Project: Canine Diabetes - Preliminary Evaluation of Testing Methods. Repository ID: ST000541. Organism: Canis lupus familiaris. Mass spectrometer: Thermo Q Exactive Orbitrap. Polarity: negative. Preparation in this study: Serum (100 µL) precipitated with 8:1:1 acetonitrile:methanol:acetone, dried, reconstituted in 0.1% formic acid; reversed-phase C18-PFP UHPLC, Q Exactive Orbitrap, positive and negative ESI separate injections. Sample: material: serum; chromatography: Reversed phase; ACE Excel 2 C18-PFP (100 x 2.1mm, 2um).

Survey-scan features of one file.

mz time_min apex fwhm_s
98.9389 13.80 1.5e5 4
116.9638 13.80 8.1e4 5
362.8753 13.81 7.4e4 61
319.2276 13.81 7.1e4 2
688.2929 13.82 9.7e4 3
92.0066 13.82 2.0e5 64
99.9254 13.82 2.7e5 42
684.3497 13.82 8.8e4 2
457.2361 13.83 7.9e4 11
231.9315 13.86 3.3e5 63
102.9566 13.86 2.5e5 61
146.9659 13.86 7.3e4 39
433.2360 13.87 7.4e4 11
99.9253 13.88 2.6e5 1
504.3096 13.88 1.1e5 2
165.0407 13.89 5.9e5 3
313.2384 13.89 1.1e5 2
112.9986 13.89 1.2e5 6
297.2433 13.90 1.0e5 3
554.3456 13.91 2.4e5 4
487.2913 13.91 7.2e4 4
511.2911 13.91 1.3e5 4
187.9418 13.91 9.4e4 62
99.9254 13.92 2.8e5 7
117.0608 13.93 7.8e4 1
145.9416 13.94 1.2e5 62
825.5478 13.94 7.6e4 50
553.3704 13.95 1.2e5 4
466.2937 13.95 1.3e5 3
552.3669 13.96 4.0e5 4
98.9389 13.96 1.6e5 6
112.9987 13.96 1.3e5 2
312.1718 13.97 1.7e5 28
98.9389 13.97 1.7e5 3
117.0606 13.98 1.1e5 2
592.3617 14.00 4.0e5 3
260.9161 14.00 1.6e5 50
107.0441 14.03 1.1e5 6
122.0360 14.03 8.3e4 11
99.9254 14.04 2.9e5 3
